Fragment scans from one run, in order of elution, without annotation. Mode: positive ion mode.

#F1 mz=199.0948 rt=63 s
large, above 10% of base peak	106.994,159.969,179.105,197.115,199.095
small, below 10%	89.879,115.981,116.981,117.933,131.975,133.102,134.956,137.129,141.937,142.048,148.996,151.073,152.956,153.961,155.962,156.963,156.985,158.002,158.964,161.112,162.974,167.046,168.066,172.941,174.968,175.969,178.962,180.938,181.037,196.924,196.956

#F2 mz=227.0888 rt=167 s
large, above 10% of base peak	80.925,188.077,189.123,207.138,227.088
small, below 10%	107.049,108.997,111.117,123.133,131.082,131.098,138.995,140.074,147.080,148.956,150.108,157.035,163.067,163.112,165.125,166.133,183.113,183.142,185.960,201.161,209.128,210.119,211.911,217.017,217.061,225.112,225.144

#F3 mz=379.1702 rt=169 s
large, above 10% of base peak	185.115,361.158,379.171
small, below 10%	103.049,107.084,117.017,121.101,142.162,170.136,178.045,179.105,197.117,201.129,209.038,211.138,213.048,223.101,225.082,225.160,227.143,229.085,268.087,270.104,279.068,280.047,291.040,293.142,294.940,300.175,305.133,322.116,331.104,343.188,363.173,374.055,377.152

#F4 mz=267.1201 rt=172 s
large, above 10% of base peak	109.102,151.074,193.086,231.136,249.110,265.107,265.143,267.120
small, below 10%	61.938,95.047,105.067,123.080,143.065,147.082,156.061,157.102,162.100,173.132,181.080,181.959,182.034,187.126,188.077,191.088,199.001,201.045,205.131,211.091,211.149,218.171,221.096,247.103,249.149,250.118,252.747,258.065

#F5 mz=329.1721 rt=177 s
large, above 10% of base peak	327.159,329.173
small, below 10%	64.922,95.047,98.989,115.036,121.101,124.989,135.086,143.165,148.086,165.076,169.047,169.118,172.086,174.988,176.046,195.057,200.078,207.114,228.178,231.103,243.798,251.119,257.117,266.168,267.101,269.122,269.151,270.243,271.153,272.075,273.100,283.052,291.104,314.119

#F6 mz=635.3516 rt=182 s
large, above 10% of base peak	327.154,329.173,330.174
small, below 10%	259.137,328.156,331.176

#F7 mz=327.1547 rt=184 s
large, above 10% of base peak	147.116,327.155
small, below 10%	146.106,151.075,152.065,153.050,157.035,159.079,161.028,161.139,171.080,173.022,175.149,188.102,189.126,195.082,196.125,201.098,205.074,223.091,227.093,239.150,249.097,267.212,268.097,269.110,288.103,291.121,295.073,307.148,307.188,309.207,311.184,323.109,325.109,325.161

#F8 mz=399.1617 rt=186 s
large, above 10% of base peak	189.056,295.113,397.199,399.165
small, below 10%	109.024,117.070,119.073,149.096,167.066,167.108,171.095,173.135,174.105,174.136,177.098,185.019,209.081,212.955,213.069,215.051,215.115,226.135,231.203,237.156,248.118,279.138,333.099,339.196,347.137,351.075,353.207,379.173,379.225,381.213,385.156,391.195

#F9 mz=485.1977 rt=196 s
large, above 10% of base peak	195.069,295.119,298.093,305.136,325.174,485.201
small, below 10%	123.080,154.069,161.101,163.088,180.136,181.123,210.098,211.005,211.078,217.076,219.086,234.083,237.105,257.155,258.084,269.131,270.127,272.140,278.155,279.107,291.138,295.029,306.138,307.115,309.144,339.094,342.098,367.072,461.200,465.321

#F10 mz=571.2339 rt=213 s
large, above 10% of base peak	209.076,213.075,295.113,569.303,571.236
small, below 10%	145.098,149.105,163.110,195.062,214.077,216.144,251.095,255.100,259.188,267.143,281.100,281.938,295.186,299.109,307.135,353.192,368.136,381.150,385.146,390.038,404.696,452.174,471.196,477.262,491.024,493.190,500.245,507.217,539.258,562.745,569.268

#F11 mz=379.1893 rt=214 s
large, above 10% of base peak	122.093,129.064,167.092,169.053,179.071,183.072,195.112,221.120,224.152,247.150,257.040,260.203,264.233,270.193,276.183,280.161,288.232,302.123,309.190,313.157,318.239,319.247,320.201,326.244,333.233,336.183,341.208,343.144,349.153,351.198,357.198,360.184,376.222,377.225,377.254,379.193

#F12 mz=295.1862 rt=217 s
large, above 10% of base peak	149.095,160.132,265.092,275.202,293.243,295.187
small, below 10%	99.082,111.058,151.114,159.116,162.976,165.171,177.082,181.123,183.161,197.127,207.009,226.129,226.953,227.177,230.202,245.810,247.003,254.081,257.248,263.128,265.179,269.798,273.159,276.121,276.209,279.095,283.213,291.122,292.154,293.211

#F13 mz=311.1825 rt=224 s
large, above 10% of base peak	137.021,221.152,263.159,277.177,311.184
small, below 10%	125.016,147.121,151.111,164.984,165.089,174.013,180.082,180.148,184.094,191.141,199.049,205.080,207.137,208.144,211.115,212.139,216.082,220.147,222.156,223.170,239.164,242.101,242.873,261.140,263.183,270.088,278.174,279.156,309.126,309.177,309.234

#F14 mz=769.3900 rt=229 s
large, above 10% of base peak	355.186,437.193,438.195
small, below 10%	277.154,356.187,439.197

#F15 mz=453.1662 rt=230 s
large, above 10% of base peak	453.168
small, below 10%	111.113,134.977,149.054,152.996,157.068,159.004,164.971,170.999,181.101,201.104,205.135,206.045,207.092,246.834,247.210,249.147,251.200,264.159,265.153,266.068,268.133,279.115,281.194,293.207,295.094,308.176,315.182,324.141,353.092,374.175,378.112,398.968,420.258,421.172,451.262

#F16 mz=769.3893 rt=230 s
large, above 10% of base peak	355.188,437.194,438.196
small, below 10%	356.195,439.197

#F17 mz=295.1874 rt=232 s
large, above 10% of base peak	160.134,295.187
small, below 10%	123.118,132.077,142.124,155.014,158.014,158.964,161.142,167.136,175.146,176.982,185.998,189.091,198.146,201.135,211.152,216.923,220.174,221.117,227.089,233.113,237.031,238.938,244.062,257.246,257.279,258.216,274.120,275.199,277.110,277.190,279.133,293.134,293.166,293.245

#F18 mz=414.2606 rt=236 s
large, above 10% of base peak	355.153,414.262
small, below 10%	113.091,120.013,129.058,135.081,140.117,149.100,162.109,175.113,185.053,193.084,228.109,250.160,272.128,276.187,289.122,295.132,300.138,304.226,305.172,311.708,313.151,323.114,336.713,338.180,339.226,340.140,351.953,358.035,368.213,372.253,397.201,400.210,400.266,412.345

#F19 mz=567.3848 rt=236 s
large, above 10% of base peak	293.180,293.212,295.187,306.920,565.285
small, below 10%	144.093,181.161,207.061,230.130,231.155,233.079,264.089,293.132,294.060,294.200,297.239,299.174,300.915,336.220,353.149,358.159,387.896,389.160,405.046,410.222,411.137,413.169,430.917,451.859,467.260,499.157,531.285,549.475,563.300,565.230,565.418

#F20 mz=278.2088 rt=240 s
large, above 10% of base peak	276.213,278.208
small, below 10%	99.995,105.073,133.104,140.957,152.954,154.096,161.013,164.943,171.116,183.064,187.082,191.138,199.066,201.166,202.954,203.104,213.077,223.092,223.146,234.949,238.043,245.195,260.163,263.131,276.127

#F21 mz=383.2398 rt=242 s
large, above 10% of base peak	156.040,169.047,240.134,255.119,281.136,365.230,383.241
small, below 10%	96.020,132.989,157.041,158.044,163.082,170.053,183.063,188.027,189.132,211.098,225.121,230.084,239.091,239.127,241.137,256.125,269.136,270.141,272.121,277.120,282.144,295.144,325.233,338.238,343.274,362.169,366.237,367.240,381.211

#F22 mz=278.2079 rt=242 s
large, above 10% of base peak	278.208
small, below 10%	133.106,167.916,174.008,181.055,187.019,194.013,194.979,210.993,216.088,218.100,219.080,219.109,232.117,249.099,259.156,276.193

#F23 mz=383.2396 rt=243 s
large, above 10% of base peak	156.040,281.135,365.231,383.241
small, below 10%	128.085,135.115,146.109,169.046,170.054,188.029,190.036,211.090,211.158,215.136,239.126,240.133,241.143,251.193,255.119,269.137,271.113,272.128,275.919,282.139,283.142,287.172,295.116,302.881,307.243,309.171,312.157,342.266,363.189,365.288,381.206,381.251

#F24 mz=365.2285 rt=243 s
large, above 10% of base peak	121.066,133.063,152.096,177.122,193.091,201.858,220.180,225.082,231.042,241.878,275.199,341.252,365.228
small, below 10%	155.081,157.110,159.009,160.122,161.134,183.016,194.096,229.074,257.186,259.127,284.191,302.216,317.174,319.204,325.924,327.125,327.150,337.216,345.134,347.226,349.247,363.162,363.215

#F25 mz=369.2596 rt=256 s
large, above 10% of base peak	254.187,295.187,367.235,369.262
small, below 10%	98.034,121.106,133.090,151.148,169.086,177.106,179.133,183.100,185.141,203.141,215.180,229.867,236.177,237.209,239.911,241.167,251.133,256.094,257.200,268.939,283.189,295.221,296.186,309.922,310.283,313.189,323.125,323.226,348.125,349.076,351.253,367.281

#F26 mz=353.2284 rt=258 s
large, above 10% of base peak	261.219,351.212,351.250,353.231
small, below 10%	114.857,133.063,139.078,140.919,143.084,149.130,165.125,167.085,188.154,192.995,217.187,223.093,228.136,238.038,279.145,285.970,289.051,293.180,294.158,299.056,304.904,305.120,311.123,312.246,333.241,337.904

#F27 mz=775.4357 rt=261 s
large, above 10% of base peak	338.255,339.193,340.192,357.203,373.102,399.211,400.215,401.228
small, below 10%	125.053,177.085,218.027,255.167,263.164,268.958,281.193,293.183,313.308,321.180,341.210,362.927,369.271,393.264,398.161,398.237,399.286,402.674,418.245,430.222,502.130,545.325,595.302,596.775,708.971,710.275,735.272,773.278

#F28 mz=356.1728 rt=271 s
large, above 10% of base peak	146.069,147.069,233.093,234.096,235.096,277.180,279.193,288.918,356.175
small, below 10%	151.114,158.926,173.098,203.107,211.149,218.912,220.936,229.116,231.045,233.064,234.903,243.152,254.929,255.107,257.173,265.215,271.146,274.057,279.960,280.823,294.168,294.926,299.203,316.019,319.240,339.255,354.227

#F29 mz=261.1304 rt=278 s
large, above 10% of base peak	219.094,261.129
small, below 10%	112.044,140.002,157.050,159.119,176.987,179.960,181.117,191.069,197.978,200.075,202.079,206.949,207.037,215.022,215.054,219.009,220.100,220.139,228.003,228.117,229.189,237.103,243.096,246.125,253.736,258.280,259.080,259.169,259.279

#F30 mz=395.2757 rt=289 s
large, above 10% of base peak	108.079,205.160,302.169,351.859,359.052,393.004,393.213,395.275
small, below 10%	143.087,146.102,151.021,169.100,181.099,185.142,187.110,187.148,200.146,201.169,207.060,209.119,211.106,276.041,284.209,293.177,302.882,314.211,320.152,329.921,335.235,337.955,339.185,348.905,360.263,375.268,393.103,393.293

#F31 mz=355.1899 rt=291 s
large, above 10% of base peak	208.079,249.044,263.235,288.928,325.179,353.268,355.192
small, below 10%	140.978,155.148,171.122,175.144,193.150,197.076,200.868,210.165,211.081,212.103,219.207,220.934,227.100,251.165,258.891,261.083,264.241,279.142,291.907,292.877,299.088,314.138,325.143,326.203,329.066,336.666,346.908,352.297,353.301

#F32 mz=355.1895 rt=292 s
large, above 10% of base peak	325.180,355.192
small, below 10%	109.102,141.127,145.062,175.152,179.072,213.130,220.935,226.962,233.184,234.989,245.227,258.181,261.180,262.189,267.141,269.135,272.200,276.926,277.189,278.182,279.226,290.908,292.206,293.211,294.969,295.957,299.198,313.158,326.185,327.184,337.177,353.239

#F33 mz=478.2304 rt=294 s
large, above 10% of base peak	478.235
small, below 10%	155.064,185.036,194.899,201.150,225.215,275.094,277.330,288.929,304.071,310.182,316.220,321.193,335.181,339.190,341.146,341.176,344.330,352.177,372.196,382.253,393.151,398.886,399.219,414.303,432.463,442.250,444.196,459.169,459.297,471.918,473.177,476.201,476.292

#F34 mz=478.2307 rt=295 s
large, above 10% of base peak	478.234
small, below 10%	164.063,164.931,165.059,169.196,175.152,228.148,230.073,258.273,261.080,270.986,271.170,272.101,279.085,284.105,309.250,339.193,350.878,384.174,409.206,413.270,416.863,416.936,417.156,418.294,426.992,435.049,435.327,441.014,442.160,443.823,459.267,461.030,464.266,475.751,476.304

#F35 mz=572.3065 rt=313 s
large, above 10% of base peak	313.155,572.310
small, below 10%	144.082,149.025,149.076,150.052,168.082,175.036,184.076,193.078,209.125,222.095,249.163,253.105,273.159,282.104,282.151,283.113,314.176,318.157,325.193,326.187,338.750,352.162,392.062,415.223,421.083,426.865,426.984,431.301,443.227,466.245,513.306,526.241,568.018,569.302

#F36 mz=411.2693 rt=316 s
large, above 10% of base peak	169.049,211.096,252.109,268.165,270.207,282.152,300.156,367.305,393.260,411.270
small, below 10%	113.021,151.114,153.053,156.041,184.033,186.030,190.037,212.094,225.113,230.888,244.091,250.941,263.129,267.160,269.164,280.127,283.149,285.156,297.175,301.146,309.071,311.174,314.165,351.247,409.194,409.323

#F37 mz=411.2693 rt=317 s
large, above 10% of base peak	156.037,169.048,268.165,297.167,309.169,393.258,411.272
small, below 10%	111.081,113.967,139.033,157.035,167.067,170.064,184.076,211.098,225.110,227.040,239.123,241.105,257.082,264.150,267.158,268.088,269.165,273.131,284.161,285.173,309.129,310.171,313.210,323.177,356.259,368.401,379.274,409.213,409.288

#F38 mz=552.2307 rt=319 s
large, above 10% of base peak	134.098,337.063,421.248,534.217,552.233
small, below 10%	159.082,173.083,192.100,204.056,235.099,235.141,242.089,260.157,283.046,289.183,297.136,301.094,339.081,340.065,354.073,380.079,396.880,420.209,421.332,422.255,456.788,467.156,469.797,490.175,491.277,502.200,506.807,520.198,535.221,540.646,550.197

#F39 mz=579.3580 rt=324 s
large, above 10% of base peak	133.106,301.173,302.178,305.106,321.132,322.136,323.214,343.137,447.776,562.331,577.314,579.362
small, below 10%	167.105,194.055,200.132,218.041,236.049,251.105,265.147,280.195,281.200,289.108,295.159,301.135,307.101,321.178,354.207,403.477,441.164,444.191,451.833,537.375,550.463,560.350,563.325,563.365

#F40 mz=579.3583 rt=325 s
large, above 10% of base peak	301.175,302.176,321.134,579.363
small, below 10%	131.087,136.127,170.012,179.016,188.916,189.165,205.160,214.011,219.077,233.061,279.190,293.197,301.222,306.105,309.185,320.127,321.184,322.131,322.177,323.141,323.186,323.283,333.152,334.155,347.145,353.172,355.184,531.339,547.328,562.057,562.328,563.326

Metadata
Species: Cyanobacteria
Instrument: maXis
Preparation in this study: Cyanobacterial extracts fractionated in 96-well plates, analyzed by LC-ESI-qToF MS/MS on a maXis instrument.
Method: LC-ESI-qToF MS/MS, maXis
Project: Cyanobacteria
